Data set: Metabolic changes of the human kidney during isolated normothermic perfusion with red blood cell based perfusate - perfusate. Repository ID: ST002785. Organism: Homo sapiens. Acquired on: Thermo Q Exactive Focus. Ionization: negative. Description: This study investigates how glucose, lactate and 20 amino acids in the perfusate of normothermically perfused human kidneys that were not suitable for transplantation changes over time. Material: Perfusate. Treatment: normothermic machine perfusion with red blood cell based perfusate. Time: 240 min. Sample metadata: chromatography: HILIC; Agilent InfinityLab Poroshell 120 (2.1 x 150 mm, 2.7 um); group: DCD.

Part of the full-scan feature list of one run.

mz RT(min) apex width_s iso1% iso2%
152.002 2.01 9.7e4 2 - -
309.174 2.01 8.4e4 8 - -
315.041 2.01 8.3e4 8 - -
289.194 2.01 7.8e4 2 - -
538.642 2.01 6.9e4 1 - -
337.205 2.01 5.4e4 2 - -
169.064 2.01 4.7e4 10 - -
270.798 2.01 4.6e4 15 - -
377.450 2.01 4.3e4 1 - -
303.039 2.01 4.3e4 3 - -
218.992 2.01 4.0e4 3 - -
194.049 2.01 3.7e4 7 - -
123.022 2.01 3.7e4 25 - -
147.012 2.01 3.6e4 10 - -
285.134 2.01 3.2e4 2 - -
152.048 2.01 3.1e4 2 - -
160.061 2.01 3.1e4 27 - -
171.103 2.02 2.5e5 31 - -
229.058 2.02 2.1e5 3 - -
349.352 2.02 2.0e5 2 - -
213.186 2.02 1.7e5 3 - -
225.186 2.02 1.5e5 2 - -
313.386 2.02 1.5e5 2 - -
510.611 2.02 1.4e5 2 - -
332.916 2.02 1.4e5 9 - -
336.374 2.02 1.4e5 2 - -
239.202 2.02 1.3e5 2 - -
327.254 2.02 1.3e5 3 26 -
312.330 2.02 1.2e5 2 - -
404.014 2.02 9.7e4 9 - -
187.097 2.02 9.2e4 3 - -
251.352 2.02 8.5e4 2 - -
338.961 2.02 8.5e4 2 - -
323.189 2.02 8.4e4 2 - -
326.048 2.02 8.3e4 9 - -
289.342 2.02 7.7e4 2 - -
209.057 2.02 7.2e4 2 - -
331.919 2.02 7.1e4 13 - -
302.985 2.02 6.8e4 2 - -
542.319 2.02 6.7e4 2 - -
214.047 2.02 6.5e4 3 - -
279.994 2.02 6.3e4 2 - -
173.082 2.02 5.4e4 3 - -
340.958 2.02 5.1e4 2 - -
266.804 2.02 4.3e4 16 - -
287.222 2.02 4.2e4 2 - -
187.028 2.02 4.2e4 2 - -
162.893 2.02 3.7e4 7 - -
179.083 2.02 3.4e4 4 - -
197.031 2.02 3.3e4 9 - -
357.937 2.02 3.1e4 5 - -
272.063 2.02 1.4e5 4 - -
239.096 2.02 1.4e5 2 - -
225.111 2.02 8.9e4 2 - -
248.080 2.02 7.4e4 2 - -
439.969 2.02 6.9e4 7 - -
238.343 2.02 6.2e4 2 - -
384.007 2.02 5.5e4 4 - -
201.066 2.02 5.3e4 1 - -
397.332 2.02 5.0e4 2 - -
425.364 2.02 4.3e4 3 - -
354.993 2.02 4.2e4 1 - -
202.960 2.02 4.2e4 9 - -
258.921 2.02 4.0e4 6 - -
299.222 2.02 3.5e4 2 - -
302.066 2.02 3.5e4 9 - -
119.976 2.02 3.4e4 9 - -
395.988 2.02 3.2e4 10 - -
366.004 2.02 3.2e4 3 - -
152.884 2.03 2.5e5 11 - -
150.887 2.03 2.1e5 17 - -
121.944 2.03 1.9e5 18 - -
96.922 2.03 1.8e5 127 - -
297.243 2.03 1.7e5 3 18 -
185.155 2.03 1.4e5 4 - -
110.899 2.03 8.5e4 11 - -
154.881 2.03 7.7e4 16 - -
256.994 2.03 7.3e4 11 - -
437.973 2.03 6.7e4 7 - -
300.376 2.03 5.8e4 3 - -
231.921 2.03 5.1e4 11 - -
212.839 2.03 4.9e4 15 - -
167.108 2.03 4.6e4 4 - -
226.966 2.03 4.0e4 9 - -
99.962 2.03 3.6e4 12 - -
369.301 2.03 3.1e4 1 - -
237.150 2.03 3.0e4 2 - -
411.347 2.03 2.9e4 3 - -
116.004 2.04 2.5e5 123 - -
118.001 2.04 1.5e5 126 - -
108.902 2.04 1.1e5 13 - -
145.051 2.04 9.8e4 3 - -
208.845 2.04 6.7e4 16 - -
269.212 2.04 6.4e4 4 - -
241.012 2.04 6.0e4 6 - -
228.963 2.04 5.8e4 11 - -
233.918 2.04 5.8e4 16 - -
157.976 2.04 4.1e4 34 - -
235.915 2.04 3.2e4 3 - -
163.040 2.04 7.5e4 4 - -
183.139 2.04 7.5e4 3 - -
203.129 2.04 4.7e4 6 - -
149.108 2.05 2.5e5 88 - -
194.093 2.05 4.6e4 20 - -
196.910 2.05 3.4e4 7 - -
178.844 2.05 3.2e4 5 - -
295.228 2.05 3.0e4 3 - -
248.973 2.05 1.5e5 60 - -
169.123 2.05 9.1e4 4 - -
299.259 2.05 5.7e4 4 - -
271.228 2.05 5.5e4 4 - -
153.092 2.05 4.9e4 4 - -
235.120 2.05 4.3e4 25 - -
449.364 2.05 3.2e4 5 - -
205.124 2.05 3.0e4 4 - -
329.152 2.06 1.6e5 3 17 33
155.108 2.06 7.1e4 6 - -
153.868 2.06 5.7e4 15 - -
217.144 2.06 5.4e4 3 - -
201.983 2.06 4.2e4 25 - -
356.171 2.06 3.6e4 4 - -
187.051 2.06 3.5e4 12 - -
125.900 2.06 3.3e4 3 - -
193.108 2.07 2.1e5 4 - -
167.837 2.07 6.4e4 12 - -
447.348 2.07 3.6e4 6 - -
209.130 2.07 3.3e4 29 - -
180.842 2.07 3.0e4 5 - -
178.815 2.07 3.0e4 5 - -
445.332 2.07 2.9e4 8 - -
138.875 2.08 1.0e5 10 - -
192.911 2.08 9.4e4 25 - -
140.872 2.08 5.8e4 9 - -
127.001 2.08 5.0e4 12 - -
575.468 2.08 3.8e4 7 - -
125.900 2.08 3.6e4 2 - -
136.877 2.09 9.8e4 9 - -
155.866 2.09 3.5e4 28 - -
169.834 2.09 8.8e4 29 - -
171.832 2.09 4.9e4 25 - -
192.078 2.09 3.4e4 37 - -
231.803 2.09 3.3e4 9 - -
232.802 2.09 2.9e4 11 - -
595.494 2.10 1.1e5 9 46 -
230.801 2.10 4.1e4 14 - -
236.799 2.10 3.7e4 13 - -
125.900 2.10 3.6e4 4 - -
144.045 2.10 3.4e4 7 - -
228.804 2.10 3.0e4 12 - -
495.406 2.10 2.9e4 7 - -
593.478 2.11 8.0e4 8 33 -
74.033 2.12 3.2e4 131 - -
539.432 2.15 3.4e4 7 - -
234.803 2.15 3.3e4 10 - -
165.092 2.15 2.9e4 10 - -
101.061 2.16 2.6e5 14 - -
196.903 2.16 7.1e4 17 - -
162.934 2.16 3.9e4 31 - -
279.961 2.17 3.7e4 23 - -
184.858 2.17 3.1e4 49 - -
174.861 2.18 1.4e5 108 - -
139.076 2.18 1.1e5 11 - -
180.859 2.18 2.1e5 109 - -
179.857 2.18 3.6e4 105 - -
125.900 2.18 3.3e4 3 - -
127.076 2.18 3.1e4 24 - -
181.857 2.18 3.0e4 78 - -
176.859 2.19 9.9e4 108 - -
182.861 2.20 8.0e4 107 - -
178.859 2.21 1.4e5 107 - -
180.856 2.21 4.3e4 80 - -
135.045 2.21 2.9e4 65 - -
179.860 2.22 7.7e4 104 - -
142.925 2.23 4.4e4 43 - -
204.942 2.23 4.4e4 18 - -
177.860 2.24 1.4e5 104 - -
183.934 2.25 3.3e4 29 - -
168.999 2.30 9.2e4 18 - -
136.028 2.30 3.2e4 10 - -
453.177 2.32 1.4e5 16 23 -
229.020 2.32 4.3e4 16 - -
204.976 2.32 5.7e4 12 - -
299.045 2.37 8.2e4 29 - -
136.863 2.39 1.6e5 77 - -
248.080 2.41 3.3e4 18 - -
187.003 2.57 2.6e5 18 - -
202.051 2.58 7.2e4 16 - -
189.000 2.58 7.7e4 20 - -
242.176 2.66 5.1e4 24 - -
182.857 2.67 6.7e4 107 - -
151.040 2.73 3.6e4 22 - -
127.040 2.74 5.4e4 57 - -
151.061 2.87 9.8e4 32 - -
88.012 2.92 6.6e4 40 - -
267.073 2.94 3.2e4 24 - -
281.036 2.98 6.8e4 23 - -
279.039 2.99 2.0e5 22 - -
257.939 2.99 1.5e5 120 - -
230.990 2.99 3.2e4 22 - -
200.931 3.06 9.9e4 111 - -
174.059 3.10 3.1e4 46 - -
136.028 3.15 5.0e4 25 - -
152.023 3.16 9.5e4 25 - -
277.015 3.23 3.4e4 27 - -
136.899 3.24 3.4e4 3 - -
517.990 3.26 3.9e4 26 - -
169.007 3.27 7.5e4 78 - -
695.331 3.27 4.3e4 20 - -
226.005 3.27 4.1e4 58 - -
153.030 3.27 3.0e4 27 - -
178.949 3.28 7.5e4 36 - -
281.054 3.29 8.4e4 29 - -
838.002 3.32 7.5e4 20 - -
224.007 3.32 7.4e4 71 - -
96.988 3.32 4.1e4 26 - -
279.012 3.32 3.5e4 27 - -
693.999 3.32 3.3e4 17 - -
302.981 3.32 3.0e4 13 - -
222.010 3.33 6.4e4 68 - -
176.953 3.33 5.9e4 31 - -
695.997 3.33 3.6e4 10 - -
839.333 3.33 3.4e4 9 - -
198.934 3.33 8.0e4 110 - -
694.666 3.34 4.9e4 3 - -
259.936 3.34 5.5e4 113 - -
357.981 3.34 5.5e4 29 - -
837.336 3.34 4.6e4 16 - -
500.322 3.34 4.2e4 13 - -
461.990 3.34 3.9e4 30 - -
462.989 3.35 1.6e5 36 - -
329.483 3.35 1.4e5 30 - -
355.984 3.35 7.1e4 30 - -
497.659 3.35 4.7e4 13 - -
199.970 3.36 2.1e5 38 - -
499.656 3.36 6.0e4 14 - -
299.985 3.36 5.5e4 30 - -
836.004 3.36 5.5e4 18 - -
358.980 3.36 3.4e4 29 - -
489.491 3.36 3.0e4 17 - -
488.493 3.36 2.9e4 5 - -
945.003 3.36 2.9e4 11 - -
141.973 3.36 3.1e4 38 - -
158.049 3.36 2.8e4 47 - -
458.995 3.38 3.9e4 36 - -
943.006 3.38 2.9e4 8 - -
490.489 3.38 3.4e4 23 - -
92.025 3.39 4.5e4 29 - -
185.022 3.39 3.8e4 65 - -
837.502 3.39 2.9e4 11 - -
332.916 3.40 1.5e5 86 - -
199.954 3.40 4.8e4 56 - -
838.666 3.40 4.2e4 8 - -
382.485 3.40 3.6e4 11 - -
464.987 3.40 1.3e5 31 - -
276.932 3.40 9.8e4 42 - -
331.480 3.40 7.3e4 26 - -
202.928 3.40 5.5e4 106 - -
314.905 3.40 4.7e4 47 - -
291.210 3.40 4.3e4 81 - -
313.908 3.40 3.2e4 37 - -
383.484 3.40 2.9e4 20 - -
127.943 3.41 2.2e5 38 - -
91.967 3.41 1.6e5 40 - -
356.983 3.41 9.1e4 30 - -
171.004 3.41 7.0e4 85 - -
498.325 3.41 5.9e4 22 - -
409.986 3.41 6.7e4 23 - -
500.987 3.41 3.9e4 3 - -
283.052 3.41 3.0e4 29 - -
248.979 3.43 1.6e5 32 - -
301.982 3.43 1.4e5 31 - -
460.992 3.43 1.2e5 38 - -
250.976 3.43 1.2e5 29 - -
246.982 3.43 9.7e4 32 - -
463.988 3.43 4.8e4 20 - -
434.893 3.43 3.6e4 31 - -
180.947 3.43 3.4e4 24 - -
252.973 3.43 3.4e4 26 - -
498.990 3.45 5.5e4 8 - -
515.993 3.45 4.7e4 21 - -
435.489 3.45 2.8e4 21 - -
303.980 3.45 1.1e5 31 - -
354.985 3.45 7.3e4 33 - -
411.983 3.45 3.3e4 18 - -
143.970 3.45 3.3e4 31 - -
332.478 3.45 3.1e4 30 - -
328.484 3.46 1.2e5 30 - -
330.481 3.46 1.2e5 33 - -
312.908 3.46 1.1e5 49 - -
258.921 3.46 5.5e4 38 - -
407.989 3.46 4.6e4 27 - -
311.912 3.46 2.9e4 44 - -
839.999 3.47 4.7e4 3 - -
836.670 3.47 4.5e4 22 - -
305.976 3.47 4.2e4 31 - -
278.938 3.47 4.1e4 49 - -
327.485 3.47 6.7e4 31 - -
466.984 3.47 4.9e4 31 - -
839.000 3.47 3.9e4 18 - -
944.005 3.47 3.2e4 28 - -
94.990 3.48 1.3e5 47 - -
110.917 3.48 1.2e5 41 - -
222.080 3.48 6.1e4 78 - -
837.003 3.48 4.5e4 8 - -
356.915 3.48 3.4e4 38 - -
85.029 3.49 3.5e4 182 - -
234.931 3.54 3.8e4 60 - -
329.922 3.58 8.4e4 92 - -
156.945 3.58 3.6e4 83 - -
209.934 3.63 4.6e4 67 - -
210.932 3.65 1.9e5 77 - -
221.970 3.70 5.3e4 27 - -
168.832 3.71 1.5e5 33 - -
167.834 3.71 9.6e4 29 - -
222.968 3.71 2.1e5 86 - -
280.938 3.71 5.7e4 85 - -
202.961 3.71 3.4e4 32 - -
149.032 3.73 7.7e4 30 - -
302.066 3.73 3.0e4 43 - -
173.968 3.74 1.0e5 30 - -
160.044 3.74 8.0e4 16 - -
204.942 3.74 4.8e4 17 - -
131.035 3.75 1.0e5 13 - -
251.945 3.75 1.2e5 49 - -
382.010 3.75 1.1e5 50 - -
288.922 3.75 3.7e4 23 - -
253.942 3.76 8.3e4 55 - -
239.913 3.77 8.1e4 22 - -
142.925 3.78 5.3e4 26 - -
115.921 3.78 3.0e4 19 - -
162.940 3.78 3.0e4 37 - -
192.911 3.78 1.1e5 45 - -
279.057 3.78 4.3e4 30 - -
237.008 3.78 3.1e4 28 - -
254.939 3.79 1.8e5 58 - -
380.014 3.79 1.5e5 48 - -
279.960 3.79 7.0e4 28 - -
131.071 3.79 5.1e4 175 - -
439.970 3.79 4.9e4 44 - -
186.002 3.79 4.1e4 27 - -
286.925 3.80 3.4e4 19 - -
324.944 3.80 3.1e4 71 - -
176.961 3.80 1.6e5 31 - -
316.890 3.80 1.5e5 22 - -
237.916 3.80 1.2e5 21 - -
183.934 3.80 4.2e4 25 - -
175.965 3.82 5.1e4 25 - -
270.798 3.82 3.7e4 35 - -
161.935 3.83 2.1e5 27 - -
162.934 3.84 5.3e4 23 - -
317.890 3.84 3.1e4 22 - -
277.060 3.85 1.2e5 36 - -
266.804 3.85 3.7e4 31 - -
315.894 3.85 3.6e4 25 - -
196.903 3.85 8.6e4 43 - -
97.965 3.87 5.9e4 30 - -
149.028 3.87 3.5e4 52 - -
184.005 3.89 6.2e4 28 - -
157.037 3.89 3.9e4 23 - -
150.887 3.92 1.3e5 47 - -
268.801 3.92 5.6e4 34 - -
335.037 3.92 5.3e4 22 - -
247.990 3.92 5.3e4 40 - -
196.910 3.92 3.0e4 28 - -
152.884 3.93 1.3e5 49 - -
210.842 3.93 6.0e4 41 - -
333.040 3.94 5.4e4 23 - -
113.055 3.96 9.4e4 28 - -
229.119 3.96 6.7e4 46 - -
233.799 3.96 3.2e4 23 - -
267.036 3.98 3.3e4 24 - -
230.801 3.98 4.9e4 28 - -
437.973 4.00 4.5e4 40 - -
201.983 4.00 9.4e4 30 - -
261.087 4.00 4.5e4 23 - -
228.804 4.00 3.6e4 24 - -
265.039 4.00 3.5e4 25 - -
212.839 4.00 2.9e4 39 - -
175.047 4.01 1.5e5 26 - -
215.033 4.01 1.1e5 40 - -
113.049 4.01 3.1e4 24 - -
234.803 4.02 4.1e4 23 - -
232.801 4.02 3.6e4 10 - -
231.803 4.03 4.1e4 25 - -
174.023 4.03 3.2e4 27 - -
226.996 4.04 5.4e4 48 - -
225.024 4.04 3.9e4 37 - -
157.027 4.04 2.8e4 22 - -
236.799 4.05 5.0e4 27 - -
217.030 4.05 3.8e4 34 - -
154.881 4.06 5.0e4 44 - -
259.821 4.09 4.6e4 12 - -
263.818 4.09 3.2e4 16 - -
261.822 4.10 5.3e4 14 - -
118.970 4.10 4.8e4 54 - -
257.820 4.10 4.7e4 13 - -
255.823 4.10 3.8e4 13 - -
124.984 4.11 8.0e4 30 - -
125.024 4.11 5.2e4 39 - -
134.936 4.11 3.8e4 13 - -
